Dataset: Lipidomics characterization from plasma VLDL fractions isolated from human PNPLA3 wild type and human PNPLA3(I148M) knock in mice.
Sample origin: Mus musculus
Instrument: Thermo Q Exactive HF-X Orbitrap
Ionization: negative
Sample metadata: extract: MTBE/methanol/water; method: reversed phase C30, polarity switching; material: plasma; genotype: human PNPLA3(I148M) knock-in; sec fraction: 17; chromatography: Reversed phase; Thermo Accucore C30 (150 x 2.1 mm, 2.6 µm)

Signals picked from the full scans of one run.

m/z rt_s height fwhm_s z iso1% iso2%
239.067 214 6.8e4 12 - - -
728.437 215 7.0e4 7 - - -
227.028 215 5.3e4 15 - - -
522.910 216 5.9e4 31 - - -
616.870 217 6.3e4 42 - - -
621.867 217 5.1e4 10 - - -
356.888 219 6.6e4 91 - - -
249.015 220 6.5e4 12 - - -
229.037 220 6.0e4 11 - - -
284.943 222 5.5e4 15 - - -
224.980 223 1.2e5 13 - - -
376.068 223 4.8e4 18 - - -
556.871 223 7.6e4 44 - - -
262.990 224 5.2e4 4 - - -
331.973 225 5.8e4 13 - - -
357.091 226 4.9e4 6 - - -
390.822 228 7.5e4 99 - - -
548.883 228 5.9e4 15 - - -
634.881 228 5.4e4 20 - - -
494.872 229 5.1e4 12 - - -
227.028 229 4.9e4 18 - - -
680.416 230 1.8e5 20 - - -
224.983 230 1.1e5 20 - - -
588.836 230 5.9e4 54 - - -
250.981 230 5.5e4 17 - - -
244.055 231 5.7e4 31 - - -
494.853 231 5.6e4 16 - - -
248.939 231 1.8e5 20 - - -
236.930 231 9.4e4 27 - - -
540.924 231 7.2e4 35 - - -
239.067 231 5.4e4 8 - - -
505.904 231 4.9e4 8 - - -
394.891 232 6.8e4 13 - - -
470.913 232 5.9e4 8 - - -
681.420 234 9.5e4 19 - - -
272.051 234 5.1e4 13 - - -
586.838 235 6.9e4 21 - - -
248.731 236 1.0e5 56 - - -
331.973 237 6.1e4 9 - - -
584.841 237 5.0e4 8 - - -
638.813 238 6.2e4 10 - - -
573.891 239 5.0e4 11 - - -
249.119 239 6.6e4 45 - - -
226.801 240 5.9e4 15 - - -
517.921 240 5.3e4 11 - - -
556.871 241 5.8e4 6 - - -
446.906 243 9.8e4 34 - - -
346.998 243 7.9e4 19 - - -
394.891 243 6.7e4 12 - - -
571.894 243 5.4e4 7 - - -
204.956 243 5.2e4 12 - - -
658.820 244 8.4e4 16 - - -
362.876 244 5.2e4 12 - - -
284.943 247 5.7e4 30 - - -
504.878 247 5.0e4 17 - - -
554.939 247 4.8e4 18 - - -
460.892 248 6.8e4 58 - - -
239.903 248 5.3e4 11 - - -
471.943 248 5.0e4 7 - - -
481.924 248 6.7e4 30 - - -
590.898 249 7.6e4 43 - - -
438.808 249 5.9e4 29 - - -
224.895 249 5.0e4 24 - - -
522.910 250 7.0e4 82 - - -
480.961 250 6.9e4 21 - - -
574.818 250 4.9e4 4 - - -
248.830 251 8.1e4 48 - - -
505.903 251 5.2e4 9 - - -
272.051 252 5.0e4 12 - - -
636.878 256 6.2e4 5 - - -
249.214 256 6.2e4 6 - - -
571.894 256 4.8e4 7 - - -
250.981 257 7.0e4 51 - - -
338.271 259 2.0e5 6 - - -
224.980 259 1.0e5 31 - - -
285.909 259 8.4e4 12 - - -
582.909 259 8.2e4 100 - - -
556.871 259 6.9e4 52 - - -
247.795 259 5.8e4 53 - - -
236.929 260 1.1e5 12 - - -
390.822 260 9.1e4 89 - - -
561.878 261 5.9e4 22 - - -
394.891 263 6.1e4 18 - - -
494.853 263 5.4e4 12 - - -
362.876 263 5.2e4 12 - - -
490.859 264 6.0e4 51 - - -
481.924 267 4.8e4 12 - - -
572.822 268 4.8e4 8 - - -
249.003 270 2.0e5 18 - - -
584.841 270 5.0e4 29 - - -
470.913 270 4.7e4 12 - - -
229.008 271 7.1e4 39 - - -
588.836 271 5.5e4 9 - - -
245.989 272 6.3e4 67 - - -
632.883 272 4.9e4 10 - - -
514.894 274 5.4e4 8 - - -
505.904 274 5.0e4 9 - - -
326.270 275 1.1e5 11 - - -
376.068 275 6.7e4 20 - - -
590.898 276 7.3e4 19 - - -
239.903 276 5.8e4 20 - - -
480.961 276 5.2e4 16 - - -
248.945 277 1.6e5 4 - - -
284.943 277 5.3e4 17 - - -
508.893 278 8.5e4 60 - - -
235.919 278 7.7e4 124 - - -
272.051 278 5.9e4 12 - - -
224.979 280 1.1e5 44 - - -
658.820 280 6.8e4 26 - - -
470.913 280 6.2e4 7 - - -
212.965 281 8.0e4 51 - - -
219.098 282 4.8e4 4 - - -
249.215 284 6.5e4 8 - - -
634.881 284 6.4e4 41 - - -
230.041 284 6.0e4 12 - - -
438.808 284 5.5e4 24 - - -
348.857 285 6.9e4 26 - - -
371.119 285 6.3e4 19 - - -
794.952 285 5.6e4 12 - - -
346.997 285 4.9e4 5 - - -
301.526 285 4.9e4 24 - - -
587.907 286 5.4e4 12 - - -
584.841 288 5.0e4 8 - - -
540.924 289 6.9e4 24 - - -
486.952 289 8.6e4 51 - - -
227.028 289 7.9e4 39 - - -
632.883 290 6.4e4 9 - - -
434.981 290 5.1e4 10 - - -
236.930 291 1.4e5 20 - - -
472.911 291 5.0e4 35 - - -
224.978 292 1.2e5 18 - - -
249.118 292 6.9e4 37 - - -
470.913 292 6.2e4 16 - - -
505.904 292 4.8e4 8 - - -
588.835 293 7.2e4 21 - - -
561.879 294 8.1e4 22 - - -
248.827 294 6.9e4 14 - - -
224.895 294 6.3e4 10 - - -
600.919 294 5.3e4 25 - - -
534.867 295 6.5e4 11 - - -
376.068 295 5.6e4 7 - - -
587.907 296 5.8e4 8 - - -
573.891 297 5.8e4 13 - - -
248.730 297 1.1e5 10 - - -
219.098 297 5.6e4 11 - - -
634.881 298 6.3e4 18 - - -
357.091 298 6.2e4 10 - - -
494.853 298 6.0e4 19 - - -
504.877 298 5.8e4 21 - - -
249.214 300 6.1e4 11 - - -
239.903 300 4.7e4 6 - - -
572.822 301 6.8e4 9 - - -
242.177 301 5.9e4 53 - - -
204.957 301 5.3e4 12 - - -
638.813 302 7.3e4 19 - - -
285.909 302 5.6e4 56 - - -
250.981 303 8.1e4 7 - - -
540.924 303 6.8e4 18 - - -
794.951 303 6.0e4 6 - - -
301.525 303 5.7e4 9 - - -
438.808 303 5.6e4 21 - - -
219.098 304 7.0e4 7 - - -
356.888 304 6.4e4 20 - - -
346.997 304 6.1e4 13 - - -
249.119 305 7.1e4 17 - - -
230.041 305 5.7e4 12 - - -
554.939 305 5.5e4 26 - - -
244.055 306 6.4e4 77 - - -
294.954 307 5.6e4 11 - - -
229.008 307 5.6e4 19 - - -
248.731 308 7.9e4 14 - - -
505.904 309 5.3e4 10 - - -
636.878 309 5.1e4 9 - - -
610.843 311 9.8e4 34 - - -
250.160 311 7.1e4 110 - - -
544.847 311 4.8e4 14 - - -
224.803 313 6.8e4 77 - - -
248.830 313 7.1e4 16 - - -
204.957 313 6.5e4 7 - - -
245.989 313 5.7e4 9 - - -
585.909 313 5.6e4 10 - - -
634.881 314 7.8e4 22 - - -
357.091 315 6.3e4 6 - - -
224.981 316 1.2e5 19 - - -
490.859 316 7.7e4 47 - - -
304.914 316 6.0e4 6 - - -
632.883 316 5.3e4 9 - - -
644.804 316 5.1e4 16 - - -
844.948 317 1.1e5 40 - - -
371.119 317 8.0e4 19 - - -
346.997 317 5.9e4 18 - - -
243.060 317 5.9e4 19 - - -
460.892 319 6.6e4 44 - - -
668.842 319 5.9e4 10 - - -
247.105 320 7.9e4 13 - - -
584.841 320 6.1e4 9 - - -
247.795 320 5.6e4 12 - - -
356.888 320 5.5e4 13 - - -
602.854 321 8.6e4 95 - - -
249.116 321 7.0e4 20 - - -
